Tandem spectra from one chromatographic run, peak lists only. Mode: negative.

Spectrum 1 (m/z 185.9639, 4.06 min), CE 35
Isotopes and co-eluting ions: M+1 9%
vs (70-100%): m/z 60.992 / 115.961
s (30-70%): m/z 85.878 / 91.076 / 162.893 / 169.143

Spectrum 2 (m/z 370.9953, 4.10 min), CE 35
vs (70-100%): m/z 60.992
w (0-10%): m/z 166.054 / 195.775

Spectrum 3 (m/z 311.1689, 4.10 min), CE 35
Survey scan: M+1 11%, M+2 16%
vs (70-100%): m/z 311.169
m (10-30%): m/z 91.077 / 183.012
w (0-10%): m/z 60.992 / 67.999 / 80.005 / 125.863 / 142.860

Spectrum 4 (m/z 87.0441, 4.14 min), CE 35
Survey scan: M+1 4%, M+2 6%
vs (70-100%): m/z 87.044
w (0-10%): m/z 61.179

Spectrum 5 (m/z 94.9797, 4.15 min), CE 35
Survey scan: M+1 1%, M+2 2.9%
vs (70-100%): m/z 76.969
s (30-70%): m/z 94.980

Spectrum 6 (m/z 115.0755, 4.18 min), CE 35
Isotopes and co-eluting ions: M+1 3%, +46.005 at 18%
vs (70-100%): m/z 115.075
s (30-70%): m/z 71.049
w (0-10%): m/z 59.013 / 69.033 / 71.013 / 91.077 / 97.029 / 98.024

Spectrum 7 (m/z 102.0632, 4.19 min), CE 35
vs (70-100%): m/z 60.992 / 102.063
w (0-10%): m/z 52.079 / 57.033 / 58.941 / 59.024 / 73.028

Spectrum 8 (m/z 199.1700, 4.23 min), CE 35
vs (70-100%): m/z 199.170
s (30-70%): m/z 128.996
m (10-30%): m/z 58.993 / 68.995
w (0-10%): m/z 56.890 / 57.020 / 71.100 / 135.044 / 137.097 / 145.876 / 146.986 / 155.108

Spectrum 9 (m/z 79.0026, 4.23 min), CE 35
vs (70-100%): m/z 60.992

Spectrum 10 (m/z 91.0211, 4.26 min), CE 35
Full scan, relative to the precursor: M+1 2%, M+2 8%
vs (70-100%): m/z 74.990
m (10-30%): m/z 75.961 / 91.021
w (0-10%): m/z 58.005 / 59.013

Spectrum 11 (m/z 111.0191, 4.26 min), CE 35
vs (70-100%): m/z 111.019
w (0-10%): m/z 59.939 / 67.018 / 91.077

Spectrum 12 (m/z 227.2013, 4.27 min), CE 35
vs (70-100%): m/z 227.202
w (0-10%): m/z 63.904 / 73.029 / 121.027 / 215.839

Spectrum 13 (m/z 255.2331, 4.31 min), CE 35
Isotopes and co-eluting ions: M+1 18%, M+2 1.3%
vs (70-100%): m/z 255.233
w (0-10%): m/z 167.058

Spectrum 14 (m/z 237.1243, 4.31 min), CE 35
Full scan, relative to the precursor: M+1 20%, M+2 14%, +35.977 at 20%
vs (70-100%): m/z 166.054
s (30-70%): m/z 237.125
w (0-10%): m/z 91.078 / 167.205 / 193.134

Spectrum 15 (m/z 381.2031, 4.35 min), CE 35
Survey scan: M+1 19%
vs (70-100%): m/z 237.125
m (10-30%): m/z 87.044
w (0-10%): m/z 91.078 / 365.121

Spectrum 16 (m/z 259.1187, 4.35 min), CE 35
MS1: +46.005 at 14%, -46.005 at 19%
vs (70-100%): m/z 87.008 / 97.065 / 259.119
s (30-70%): m/z 91.076 / 97.059 / 99.044 / 113.060 / 128.130 / 139.076 / 200.847

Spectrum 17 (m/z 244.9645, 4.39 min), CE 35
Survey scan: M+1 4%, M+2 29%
vs (70-100%): m/z 57.034 / 87.008 / 91.076 / 91.080 / 166.053
s (30-70%): m/z 59.012 / 101.922

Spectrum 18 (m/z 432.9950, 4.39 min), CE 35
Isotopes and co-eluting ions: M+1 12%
vs (70-100%): m/z 60.992
w (0-10%): m/z 91.074 / 91.080 / 226.983 / 319.695 / 340.050

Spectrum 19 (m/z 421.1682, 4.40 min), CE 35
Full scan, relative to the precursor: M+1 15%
vs (70-100%): m/z 166.054
w (0-10%): m/z 65.020 / 91.076 / 91.081 / 95.971 / 118.129 / 163.932 / 164.895 / 191.130

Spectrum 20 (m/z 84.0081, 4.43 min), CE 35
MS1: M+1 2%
vs (70-100%): m/z 84.008
s (30-70%): m/z 64.949

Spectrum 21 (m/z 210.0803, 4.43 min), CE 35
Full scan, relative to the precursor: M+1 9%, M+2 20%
vs (70-100%): m/z 166.054
w (0-10%): m/z 79.956

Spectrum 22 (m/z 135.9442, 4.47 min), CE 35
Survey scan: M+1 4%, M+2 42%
vs (70-100%): m/z 109.941
s (30-70%): m/z 135.944
w (0-10%): m/z 110.945

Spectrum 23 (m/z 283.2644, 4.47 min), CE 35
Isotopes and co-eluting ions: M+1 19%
vs (70-100%): m/z 283.264
w (0-10%): m/z 50.307 / 54.440 / 62.145 / 64.426 / 91.076 / 93.813 / 106.256 / 151.040 / 212.482

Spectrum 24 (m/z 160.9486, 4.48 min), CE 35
vs (70-100%): m/z 60.992
s (30-70%): m/z 72.968
m (10-30%): m/z 51.037 / 51.047 / 55.947 / 57.033 / 81.094 / 99.043 / 135.955 / 153.082

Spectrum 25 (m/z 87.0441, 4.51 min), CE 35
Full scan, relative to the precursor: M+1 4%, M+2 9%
vs (70-100%): m/z 87.044
w (0-10%): m/z 63.977 / 84.899

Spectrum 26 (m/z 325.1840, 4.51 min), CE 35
vs (70-100%): m/z 325.185
m (10-30%): m/z 91.074 / 91.079 / 208.113 / 318.875

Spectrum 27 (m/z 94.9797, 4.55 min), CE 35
vs (70-100%): m/z 76.969
s (30-70%): m/z 94.980

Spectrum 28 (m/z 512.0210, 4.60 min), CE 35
vs (70-100%): m/z 60.992
w (0-10%): m/z 79.003 / 91.074 / 91.079 / 332.314

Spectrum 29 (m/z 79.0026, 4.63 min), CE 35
vs (70-100%): m/z 60.992
w (0-10%): m/z 58.993

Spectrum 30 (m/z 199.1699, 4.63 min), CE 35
vs (70-100%): m/z 199.170
s (30-70%): m/z 128.996
m (10-30%): m/z 58.993 / 68.995
w (0-10%): m/z 78.904 / 95.967 / 107.873 / 119.076 / 137.096 / 146.987 / 155.108

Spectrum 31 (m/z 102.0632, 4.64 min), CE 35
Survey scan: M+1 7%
vs (70-100%): m/z 60.992 / 102.063
w (0-10%): m/z 57.033 / 73.028

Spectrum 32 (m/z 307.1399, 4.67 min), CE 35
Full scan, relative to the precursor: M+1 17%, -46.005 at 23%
vs (70-100%): m/z 87.008 / 271.117
s (30-70%): m/z 62.084 / 91.076 / 143.070 / 229.135

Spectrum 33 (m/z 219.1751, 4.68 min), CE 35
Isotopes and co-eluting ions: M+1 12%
vs (70-100%): m/z 219.175
w (0-10%): m/z 57.033 / 87.008 / 91.076 / 103.897 / 201.113

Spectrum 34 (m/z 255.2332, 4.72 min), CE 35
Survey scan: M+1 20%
vs (70-100%): m/z 255.233
w (0-10%): m/z 83.897 / 91.077 / 134.852 / 186.881 / 233.747

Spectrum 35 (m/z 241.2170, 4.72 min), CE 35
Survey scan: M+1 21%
vs (70-100%): m/z 241.218
m (10-30%): m/z 87.008 / 91.077 / 170.118 / 211.803
w (0-10%): m/z 89.124 / 101.036

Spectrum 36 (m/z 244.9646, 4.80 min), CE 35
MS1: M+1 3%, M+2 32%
vs (70-100%): m/z 87.008
s (30-70%): m/z 57.033 / 63.031 / 91.079 / 99.044 / 166.053

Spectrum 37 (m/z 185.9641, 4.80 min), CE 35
vs (70-100%): m/z 60.992 / 91.078
m (10-30%): m/z 51.940 / 175.917

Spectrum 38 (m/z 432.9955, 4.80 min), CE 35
vs (70-100%): m/z 60.992
w (0-10%): m/z 91.074 / 91.079 / 163.891 / 294.295 / 358.261

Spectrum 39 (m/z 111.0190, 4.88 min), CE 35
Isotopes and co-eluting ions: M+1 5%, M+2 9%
vs (70-100%): m/z 111.019
w (0-10%): m/z 57.316 / 58.777 / 62.633 / 63.684 / 85.410 / 86.668 / 91.078

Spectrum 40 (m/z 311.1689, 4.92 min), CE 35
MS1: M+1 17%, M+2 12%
vs (70-100%): m/z 311.168
m (10-30%): m/z 91.079 / 183.013
w (0-10%): m/z 56.062 / 60.992 / 64.975 / 79.109 / 150.020

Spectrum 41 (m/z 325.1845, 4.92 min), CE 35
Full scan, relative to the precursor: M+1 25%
vs (70-100%): m/z 325.184
m (10-30%): m/z 73.043 / 91.079 / 120.053
w (0-10%): m/z 52.069

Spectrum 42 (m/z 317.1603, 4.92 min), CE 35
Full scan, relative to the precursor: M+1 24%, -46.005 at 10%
vs (70-100%): m/z 87.008 / 91.077
s (30-70%): m/z 81.930 / 113.059 / 181.087 / 317.162

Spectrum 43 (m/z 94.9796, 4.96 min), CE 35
vs (70-100%): m/z 76.969
m (10-30%): m/z 94.980

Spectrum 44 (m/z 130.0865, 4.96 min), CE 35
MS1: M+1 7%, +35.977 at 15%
vs (70-100%): m/z 130.086
w (0-10%): m/z 87.044 / 88.039 / 112.039 / 119.123

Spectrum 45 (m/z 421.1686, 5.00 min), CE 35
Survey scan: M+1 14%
vs (70-100%): m/z 166.054
w (0-10%): m/z 56.969 / 70.039 / 91.076 / 152.829 / 219.111

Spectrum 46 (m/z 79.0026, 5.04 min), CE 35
vs (70-100%): m/z 60.992

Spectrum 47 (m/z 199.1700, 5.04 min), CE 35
vs (70-100%): m/z 199.170
s (30-70%): m/z 128.996
m (10-30%): m/z 58.993 / 68.995
w (0-10%): m/z 95.957 / 137.097 / 146.987 / 155.107 / 163.169

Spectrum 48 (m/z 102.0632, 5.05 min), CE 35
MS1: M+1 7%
vs (70-100%): m/z 102.063
s (30-70%): m/z 60.992
w (0-10%): m/z 50.539 / 53.315 / 60.543 / 61.995 / 63.594

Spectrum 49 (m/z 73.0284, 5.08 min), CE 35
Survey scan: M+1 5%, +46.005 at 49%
vs (70-100%): m/z 73.028
w (0-10%): m/z 61.938 / 63.171 / 64.408

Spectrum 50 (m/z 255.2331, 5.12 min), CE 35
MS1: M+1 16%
vs (70-100%): m/z 255.233
w (0-10%): m/z 91.079 / 175.073

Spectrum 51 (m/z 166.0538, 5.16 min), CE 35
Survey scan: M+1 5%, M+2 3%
vs (70-100%): m/z 166.054
s (30-70%): m/z 79.956
w (0-10%): m/z 68.995 / 80.964

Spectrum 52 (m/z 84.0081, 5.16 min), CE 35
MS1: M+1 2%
vs (70-100%): m/z 54.946 / 66.736

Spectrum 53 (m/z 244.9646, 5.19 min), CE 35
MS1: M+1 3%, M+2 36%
vs (70-100%): m/z 59.013
s (30-70%): m/z 84.755 / 87.008 / 91.079 / 129.287
m (10-30%): m/z 72.164 / 122.291

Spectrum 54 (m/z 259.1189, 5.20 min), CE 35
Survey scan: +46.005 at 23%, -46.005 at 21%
vs (70-100%): m/z 87.008
s (30-70%): m/z 91.077 / 97.065 / 105.046 / 113.060 / 127.040 / 164.895 / 165.104 / 206.847 / 259.119
m (10-30%): m/z 85.933

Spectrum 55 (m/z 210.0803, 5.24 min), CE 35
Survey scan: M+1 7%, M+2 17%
vs (70-100%): m/z 166.054
w (0-10%): m/z 79.956

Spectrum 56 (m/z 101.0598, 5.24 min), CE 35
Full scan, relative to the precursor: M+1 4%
vs (70-100%): m/z 101.060
w (0-10%): m/z 56.995 / 60.992

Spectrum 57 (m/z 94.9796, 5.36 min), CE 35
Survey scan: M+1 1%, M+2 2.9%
vs (70-100%): m/z 76.969
s (30-70%): m/z 94.980

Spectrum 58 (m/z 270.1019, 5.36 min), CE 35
vs (70-100%): m/z 166.054
w (0-10%): m/z 59.013 / 91.077 / 102.029 / 192.937 / 196.062 / 212.983

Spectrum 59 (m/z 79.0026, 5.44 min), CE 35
vs (70-100%): m/z 60.992
w (0-10%): m/z 50.436 / 51.590 / 52.443 / 52.683 / 53.012 / 53.182 / 54.907

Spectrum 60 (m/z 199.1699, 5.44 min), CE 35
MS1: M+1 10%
vs (70-100%): m/z 199.170
m (10-30%): m/z 128.996
w (0-10%): m/z 50.928 / 58.993 / 68.995 / 91.076 / 111.081 / 146.987 / 155.109

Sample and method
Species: Mus musculus
Instrument: Thermo Q Exactive Orbitrap
Preparation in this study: Cells rinsed in ice-cold ammonium acetate, extracted with 80% methanol, dried, resuspended in water/acetonitrile; ZIC-pHILIC HILIC column, Q-Exactive, polarity switching, MS1 resolution 70,000.
Treatment: IL-2 and IL-15 stimulation
Material: primary NK cells from spleen
Project: Primary human and mouse NK cell metabolomics
Accession: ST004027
